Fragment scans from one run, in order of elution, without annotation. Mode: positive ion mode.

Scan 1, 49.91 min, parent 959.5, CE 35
646.8 100
647.0 84
629.1 74
453.3 62
471.2 61
453.1 41
845.8 34
826.9 30
664.7 28
646.3 27
940.2 26
919.9 26
489.1 25
942.1 24
904.8 23
937.9 23
407.2 22
893.5 21
834.4 19
796.9 18
783.2 18
779.1 18
940.6 17
664.9 17
778.6 16
796.7 16
583.0 16
912.3 16

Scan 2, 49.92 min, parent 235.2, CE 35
86.0 100
87.0 5

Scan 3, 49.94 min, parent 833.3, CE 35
501.2 100
659.3 90
637.1 76
636.1 67
803.2 58
802.9 43
422.9 38
455.0 38
815.0 34
638.2 34
455.2 33
638.0 26
816.2 26
639.2 24
797.0 23
409.1 23
815.4 23
804.3 22
816.0 21
817.3 21
790.9 19
691.9 18
620.0 18
605.1 17
791.3 17
814.0 16
423.2 16
824.2 15

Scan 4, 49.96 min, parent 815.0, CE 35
439.9 100
437.9 88
441.9 23
438.9 17
343.8 16
345.9 15
533.9 13
531.9 12
441.0 10
619.1 8
241.9 8
738.6 8
455.4 7
242.1 7
616.8 6
457.5 6
457.4 6
455.7 5
347.9 5
533.6 4
804.2 4
737.7 4
457.0 4
680.8 4
342.0 4
469.1 3
620.9 3
535.8 3

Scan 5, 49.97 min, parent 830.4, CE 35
619.3 100
619.0 99
795.2 70
443.1 58
601.1 22
636.8 13
810.8 11
267.1 11
636.5 9
813.2 9
811.2 8
619.9 8
796.2 8
813.0 8
776.9 7
620.1 6
705.1 6
794.5 6
353.8 6
655.0 5
444.1 5
602.0 5
812.7 5
794.3 5
655.2 5
637.4 5
488.2 4
792.8 4

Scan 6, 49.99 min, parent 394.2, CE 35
248.8 100
231.0 16
230.8 15
359.0 8
340.9 7
249.8 6
358.6 5
127.0 3
231.9 3
126.7 3
144.9 3
248.0 2
266.0 2
284.0 2

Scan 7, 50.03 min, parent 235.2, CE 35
86.0 100
87.0 5

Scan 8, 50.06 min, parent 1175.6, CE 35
1155.5 100
686.9 80
423.4 70
994.7 42
1094.7 38
1082.9 34
581.4 34
1101.1 33
1029.0 32
1061.5 28
704.7 27
1157.1 25
1079.0 24
668.9 22
800.0 22
1156.6 22
1097.5 22
404.9 21
1028.3 21
581.1 20
933.4 20
1138.1 20
669.1 20
997.2 19
1150.9 19
688.3 18
1029.2 18
1156.2 17

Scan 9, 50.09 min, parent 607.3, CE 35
395.1 100
396.1 22
394.1 13
448.1 10
397.1 10
363.1 10
393.2 5
575.2 3
195.0 3
577.2 2
364.2 2
236.1 2

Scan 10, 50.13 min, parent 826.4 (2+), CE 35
752.1 100
809.2 89
808.8 88
752.7 62
785.7 49
808.3 47
809.8 44
696.3 39
759.7 38
744.2 36
760.9 35
743.2 31
696.1 27
794.8 25
785.2 25
810.3 24
760.0 24
695.7 23
1063.4 22
753.1 20
759.5 19
743.8 18
1196.5 18
760.4 18
794.3 17
1064.3 17
642.2 17
1063.2 17

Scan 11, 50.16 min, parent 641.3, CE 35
448.2 100
449.1 34
466.1 25
429.1 25
625.3 21
607.2 18
467.2 14
624.3 13
450.2 13
623.3 12
194.9 12
626.0 12
623.1 12
609.0 11
600.4 11
254.1 10
607.0 10
553.7 10
622.2 10
427.0 9
629.4 9
610.4 8
627.1 8
430.0 7
235.9 7
434.1 7
586.4 7
609.4 6

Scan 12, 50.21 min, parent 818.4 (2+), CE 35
786.9 100
786.3 100
679.8 84
736.2 69
736.4 58
736.7 52
801.4 51
744.2 51
787.3 46
801.2 45
778.4 43
744.7 40
680.2 38
800.8 37
777.7 35
809.2 35
809.8 34
1164.5 33
1164.7 31
687.7 28
777.9 28
737.3 28
808.9 28
745.2 28
743.8 26
1165.4 26
1065.4 24
801.9 24

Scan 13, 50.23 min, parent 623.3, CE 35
411.2 100
413.2 65
607.2 63
589.1 32
412.2 27
605.2 25
379.2 20
381.2 18
590.2 18
409.1 15
395.1 13
591.1 11
349.1 10
606.1 9
393.1 7
593.1 7
427.1 7
410.2 7
194.9 6
380.2 6
589.7 5
593.4 5
561.3 5
377.1 5
377.4 4
608.2 4
603.3 3
601.5 3

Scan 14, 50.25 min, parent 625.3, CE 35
413.1 100
607.3 91
414.2 48
478.2 44
593.1 39
605.6 37
612.1 35
612.8 33
411.2 31
608.1 31
594.2 27
412.0 22
608.6 22
448.1 21
611.2 20
609.0 19
412.9 19
435.2 17
420.8 16
380.9 15
563.0 14
195.0 14
381.0 14
606.8 13
436.2 13
607.6 13
477.9 11
450.1 10

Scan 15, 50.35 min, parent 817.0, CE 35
439.7 100
439.9 92
441.8 70
440.8 53
786.8 30
437.8 29
748.2 28
736.4 25
438.6 24
786.1 24
727.8 18
242.2 17
755.6 14
736.7 14
665.9 14
642.1 13
758.3 13
345.8 13
620.8 12
241.9 12
455.4 12
567.2 12
679.9 11
441.3 11
439.0 11
797.4 11
739.7 11
549.9 11

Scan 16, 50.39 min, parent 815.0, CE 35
439.9 100
437.9 66
440.8 31
533.7 29
438.8 21
441.9 21
345.9 19
437.4 16
441.6 16
536.1 14
533.9 13
768.1 13
439.0 12
260.1 11
532.1 11
345.2 11
535.0 10
797.1 10
344.1 10
339.9 10
531.8 10
441.1 9
700.3 9
347.9 8
797.4 8
618.8 8
775.9 8
242.0 8

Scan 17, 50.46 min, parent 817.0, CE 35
439.8 100
441.9 78
439.7 66
535.7 51
437.8 49
786.3 35
697.5 34
440.9 33
485.1 33
702.5 28
242.0 28
438.9 28
744.1 27
678.6 26
345.7 26
440.5 25
443.8 24
456.8 24
736.4 24
621.0 23
439.4 23
461.2 22
680.2 21
340.1 21
784.8 19
288.9 19
472.3 19
339.9 19

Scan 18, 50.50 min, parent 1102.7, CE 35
665.2 100
1043.3 75
665.4 68
1043.5 63
778.2 42
666.3 37
1083.7 37
665.8 36
1043.7 33
1044.6 30
745.2 26
339.0 25
841.1 24
891.9 23
1045.2 22
970.6 21
1076.2 21
891.4 21
891.2 20
988.4 20
647.1 19
835.5 17
536.3 16
1084.4 16
1085.4 16
1042.8 16
638.3 16
850.1 15

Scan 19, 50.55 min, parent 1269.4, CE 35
1237.1 100
649.2 94
1035.2 93
1198.0 84
1249.1 68
810.3 59
864.4 59
481.8 50
1219.7 48
1038.6 32
1073.2 31
799.3 23
636.1 14

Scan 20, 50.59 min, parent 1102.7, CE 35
1000.9 100
665.2 94
666.2 41
647.1 30
666.4 29
1043.0 28
1043.3 27
607.0 25
1044.5 24
647.3 24
648.3 23
834.1 19
1084.9 18
665.9 18
892.4 18
892.0 18
892.6 17
1084.5 16
648.1 15
667.3 14
1044.3 14
745.4 14
834.4 14
891.2 13
664.6 12
599.4 12
633.9 11
1083.3 10

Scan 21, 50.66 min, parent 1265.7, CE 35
1028.8 100
810.2 99
776.9 50
1097.9 44
861.2 38
996.2 29
1003.0 28
861.1 28
470.9 18
602.1 15
827.1 12
1246.5 12
827.0 10
461.2 10
1216.2 7

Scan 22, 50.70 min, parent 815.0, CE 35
439.8 100
437.9 96
796.0 24
796.3 24
345.8 21
533.8 21
439.0 21
552.0 20
346.0 18
241.9 18
343.9 17
459.6 17
737.8 15
665.3 14
805.3 14
441.9 14
739.3 14
739.0 14
798.2 13
531.6 13
341.9 13
620.8 11
243.7 11
316.8 11
457.4 10
440.9 10
442.1 10
510.0 10

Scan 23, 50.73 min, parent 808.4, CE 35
736.3 100
679.8 61
780.4 29
787.8 22
722.3 21
665.7 15
781.3 11
680.5 9
791.3 8
680.2 7
792.7 6
727.4 5
790.3 5
396.1 4
697.4 4
793.4 4
752.1 4
697.1 4
727.9 4
791.0 3
681.3 3
682.2 3
560.2 3
736.8 3
308.1 3
497.5 3
714.1 3
656.8 3

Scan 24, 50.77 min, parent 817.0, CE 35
439.9 100
441.9 64
437.9 34
440.8 26
786.3 22
346.0 21
534.0 16
438.9 14
348.0 10
438.7 9
736.2 9
688.2 9
744.3 9
787.1 8
786.7 8
443.8 8
744.5 8
244.1 8
442.9 8
619.1 7
344.0 7
791.9 7
743.8 7
777.6 7
459.4 6
621.0 6
343.7 6
242.0 6

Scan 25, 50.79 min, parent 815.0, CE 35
437.9 100
439.9 88
441.8 31
345.9 24
343.8 18
438.8 16
242.0 14
533.9 13
531.8 13
617.1 11
795.1 10
796.1 10
665.3 9
534.1 9
799.0 8
719.8 8
440.7 8
797.4 8
801.0 7
796.5 7
618.9 6
457.6 6
723.0 6
735.6 6
532.1 6
784.8 6
661.4 5
441.3 5

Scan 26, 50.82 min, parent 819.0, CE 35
439.8 100
441.9 85
437.9 21
440.8 21
444.0 19
345.9 17
442.9 13
441.1 13
679.7 12
345.7 12
442.6 11
343.8 11
533.8 10
347.9 10
241.9 10
346.9 10
535.6 9
809.6 9
786.2 9
347.7 8
786.7 8
535.9 8
778.5 8
243.9 8
688.3 7
744.9 7
786.4 7
459.7 7

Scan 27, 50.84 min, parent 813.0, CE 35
737.2 100
802.9 42
737.7 35
680.6 33
437.9 26
788.9 22
439.9 16
681.2 16
802.3 15
723.3 13
803.3 13
736.3 11
666.8 11
736.4 11
738.3 9
679.7 9
794.2 6
794.4 6
795.4 5
343.8 5
793.8 5
666.3 4
796.3 4
438.9 4
664.2 4
789.8 4
796.1 4
241.9 3

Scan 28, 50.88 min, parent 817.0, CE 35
439.9 100
441.8 57
437.9 44
440.8 19
345.8 18
343.9 15
534.0 14
241.9 12
438.9 11
438.7 9
621.0 7
535.9 7
347.7 7
347.9 6
244.0 6
534.9 6
443.8 5
617.0 5
619.1 5
348.1 5
531.9 5
457.4 5
618.9 5
346.9 4
442.9 4
744.2 4
665.6 3
786.2 3

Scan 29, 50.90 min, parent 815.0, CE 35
439.9 100
437.9 83
441.8 22
345.9 18
343.9 17
438.9 17
533.9 15
532.0 13
242.0 11
440.9 11
619.0 7
457.5 4
536.0 4
243.9 4
804.4 4
455.2 4
796.3 4
617.1 4
797.5 3
738.8 3
457.8 3
616.9 3
341.8 3
535.7 3
796.1 3
342.1 3
403.9 3
347.9 3

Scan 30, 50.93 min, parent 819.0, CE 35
439.9 100
441.9 87
440.9 21
437.9 19
533.8 18
442.9 18
345.9 16
443.9 16
347.9 11
535.9 11
241.9 7
343.9 7
438.9 5
243.9 5
621.0 5
786.4 5
786.8 5
619.0 5
457.3 5
534.8 5
459.7 4
457.7 4
744.3 3
459.4 3
722.7 3
537.8 3
537.0 3
531.7 3

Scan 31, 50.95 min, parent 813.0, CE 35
737.2 100
437.8 55
736.8 43
802.7 42
680.8 40
737.7 32
439.8 31
736.3 21
680.3 20
788.8 19
681.2 14
803.2 14
723.2 10
738.3 8
802.2 8
789.4 8
531.7 7
343.9 6
794.2 6
241.9 6
346.0 6
666.8 5
534.0 5
533.8 5
345.8 5
793.8 5
438.8 5
681.8 5

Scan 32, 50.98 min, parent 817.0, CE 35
439.9 100
437.9 42
441.9 41
440.9 15
345.9 15
533.9 12
343.9 9
438.9 8
241.9 6
457.4 5
347.9 5
535.9 5
531.8 5
244.0 5
443.8 4
619.0 4
442.9 4
535.0 3
341.9 3
618.7 3
720.7 2
344.9 2

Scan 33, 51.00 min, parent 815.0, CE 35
439.8 100
437.8 67
441.9 22
345.9 17
343.9 16
438.9 14
533.9 13
534.1 11
440.9 9
241.8 8
531.9 8
619.1 8
457.4 7
535.8 6
343.7 6
455.3 6
341.7 6
440.5 5
620.9 5
799.8 4
259.6 4
552.1 4
243.8 4
577.0 4
347.8 4
404.1 3
549.9 3
617.0 3

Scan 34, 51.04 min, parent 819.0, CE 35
439.9 100
441.9 85
437.9 26
440.9 22
345.9 18
440.7 17
533.9 16
347.8 14
443.9 14
442.8 13
535.8 11
443.1 9
442.5 9
343.9 8
459.5 7
243.9 7
438.9 6
242.0 6
244.1 6
619.1 6
457.3 5
531.9 5
621.1 4
259.7 4
737.3 4
444.8 3
736.9 3
457.6 3

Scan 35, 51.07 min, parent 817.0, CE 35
439.9 100
441.9 46
437.9 42
440.9 17
533.9 16
346.0 16
439.0 9
242.0 9
343.9 8
347.9 7
531.9 6
619.0 6
442.9 5
244.0 4
443.9 4
457.4 4
536.0 4
535.7 4
621.0 3
459.5 3
341.8 2
456.9 2
344.9 2
342.0 2
534.9 2
346.9 2
459.7 2

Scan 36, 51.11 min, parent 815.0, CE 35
439.8 100
437.8 53
441.9 21
343.8 17
533.9 15
345.9 15
438.8 10
241.9 9
439.0 9
531.9 9
531.7 7
457.3 6
440.8 6
455.5 5
616.9 5
455.8 5
243.9 4
618.9 4
441.0 4
347.7 3
617.2 3
304.2 3
536.0 3
341.9 3
618.6 3
532.7 3
617.9 3
533.0 2

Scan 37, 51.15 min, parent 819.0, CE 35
439.8 100
441.9 83
345.9 22
440.8 21
443.8 19
437.9 17
347.9 17
442.9 15
533.9 12
535.8 11
244.0 8
619.0 7
241.9 7
459.4 6
621.0 6
343.9 5
438.8 5
457.6 5
346.9 4
349.8 4
537.0 4
532.0 3
537.8 3
722.6 3
722.8 3
723.8 3
457.9 2
534.7 2

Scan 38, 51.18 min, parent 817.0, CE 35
439.8 100
441.8 51
442.0 44
437.9 33
440.9 30
439.5 25
345.8 23
440.7 18
536.0 15
343.9 14
343.7 14
533.8 14
244.0 12
438.9 11
347.7 9
459.2 8
241.9 8
619.1 8
531.9 8
346.6 7
341.8 7
721.6 7
535.6 7
620.8 6
443.0 6
534.6 6
618.7 6
533.0 5

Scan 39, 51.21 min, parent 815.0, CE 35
439.9 100
437.9 87
441.9 24
346.0 19
343.9 18
438.9 15
533.9 11
531.9 11
440.9 9
242.0 8
619.0 6
617.0 6
455.6 5
457.6 4
341.9 4
347.9 4
457.2 3
804.3 3
618.0 3
243.9 3
535.9 2
618.6 2
457.9 2

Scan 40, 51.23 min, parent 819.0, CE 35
439.9 100
441.9 94
437.9 23
345.9 19
440.9 18
443.9 15
533.9 15
442.9 14
347.9 13
535.9 12
343.9 10
242.0 7
621.0 6
619.0 6
244.0 6
439.0 6
457.4 5
459.4 4
534.9 4
346.9 3
620.0 3
531.9 3
444.8 2
403.9 2
342.1 2
722.7 2
786.3 2

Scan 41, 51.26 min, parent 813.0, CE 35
737.3 100
437.9 93
439.9 60
737.7 32
680.7 30
802.8 26
736.6 20
788.7 16
343.9 16
680.3 15
531.9 13
736.2 12
438.8 11
345.9 10
789.3 10
242.0 9
681.3 9
803.3 9
723.3 8
679.8 7
666.8 6
533.9 6
455.4 5
455.6 5
617.1 5
457.3 5
728.8 5
738.3 5

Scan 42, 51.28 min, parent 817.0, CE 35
439.9 100
438.0 44
441.9 29
346.0 15
440.9 14
533.8 13
343.9 10
439.0 8
242.0 8
531.9 6
619.0 5
347.9 4
457.5 4
535.8 4
443.0 4
244.0 4
617.0 3
534.8 3
347.0 2

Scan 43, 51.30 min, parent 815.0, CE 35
439.9 100
437.9 87
441.9 21
343.9 18
345.9 17
533.9 15
438.9 14
531.8 12
242.0 11
440.9 9
619.0 6
618.8 5
455.5 5
617.0 5
457.3 4
341.9 4
347.9 4
532.9 4
535.8 3
244.0 3
534.9 3
457.7 3
455.8 2
737.7 2

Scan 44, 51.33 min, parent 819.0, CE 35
439.9 100
441.9 89
442.8 19
345.8 18
437.9 17
440.9 16
443.9 15
533.9 14
347.8 14
535.8 13
443.7 12
244.0 9
242.0 8
439.0 7
438.8 7
343.8 6
534.8 6
459.5 5
457.5 4
619.0 4
623.0 4
444.9 4
349.9 3
724.7 3
346.7 3
620.1 3
810.0 3
620.8 3

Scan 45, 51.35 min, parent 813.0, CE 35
736.9 100
737.3 64
680.3 40
438.0 34
802.2 33
680.8 18
788.2 17
788.8 11
802.8 10
722.9 10
666.3 7
681.3 7
439.0 6
793.6 6
723.3 6
344.0 5
738.3 5
666.8 5
532.0 4
789.3 4
440.0 4
794.3 4
308.2 3
722.4 2
728.8 2
242.0 2
456.2 2
727.8 2

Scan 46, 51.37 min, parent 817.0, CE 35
439.9 100
441.9 45
437.9 41
345.9 18
440.9 16
533.9 15
343.9 9
439.0 8
241.9 7
535.9 6
619.0 6
443.9 5
347.9 5
442.9 5
457.5 5
532.0 5
244.0 4
535.0 3
720.8 2
344.9 2
346.9 2
621.0 2
342.0 2
620.8 2

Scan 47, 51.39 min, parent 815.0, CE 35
439.9 100
437.9 95
441.9 19
343.9 18
345.9 15
438.9 15
533.9 12
440.9 11
531.9 11
242.0 11
619.1 5
455.5 5
457.3 4
457.6 4
342.0 4
244.0 4
617.0 4
347.9 3
535.9 3
455.0 2
455.2 2
533.0 2
344.9 2
259.7 2

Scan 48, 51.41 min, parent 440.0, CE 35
345.9 100
241.9 63
180.1 32
244.0 30
243.0 14
346.9 10
345.0 10
347.8 8
403.8 7
354.8 6
259.8 6
343.9 6
199.9 6
181.0 5
318.9 5
401.9 3
401.7 3
239.9 3
402.9 3
216.0 3
342.1 3
261.6 3
154.0 3
421.3 2
344.2 2
201.9 2
260.8 2
269.8 2

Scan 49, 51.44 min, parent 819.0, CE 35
439.9 100
441.9 76
438.0 19
440.9 16
345.9 14
442.9 12
533.9 11
347.9 11
443.9 10
535.8 10
343.9 7
242.0 6
244.0 5
619.0 5
621.0 5
457.5 4
438.9 4
459.3 3
457.2 3
534.9 3
531.9 2
459.7 2
349.9 2
347.0 2
536.9 2

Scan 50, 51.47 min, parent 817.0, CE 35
439.9 100
441.9 51
437.9 33
440.9 21
345.8 15
343.9 9
533.9 9
438.9 8
242.0 7
347.9 6
619.0 6
442.9 5
531.7 5
535.8 5
347.6 5
444.0 4
457.4 4
243.9 4
620.9 3
457.6 3
616.9 3
456.7 3
534.9 3
619.9 3
443.7 3
459.6 3
457.9 2
536.8 2

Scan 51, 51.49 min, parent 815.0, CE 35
439.8 100
437.9 72
441.9 26
438.9 24
441.7 23
345.8 23
534.0 18
457.3 13
343.9 13
242.0 9
457.6 8
440.9 8
532.0 8
243.9 7
531.8 7
535.8 6
455.9 6
619.1 6
456.7 5
617.0 5
354.6 5
456.8 5
455.1 5
347.8 5
459.2 5
618.1 4
724.5 4
739.3 4

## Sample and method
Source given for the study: Lotus japonicus
Acquired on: LTQ-FT (Thermo Fisher Scientific)
Sample: organism: Lotus japonicus; tissue: stem; ecotype: MG-20
Data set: Metabolic profiling of flavonoids in Lotus japonicus
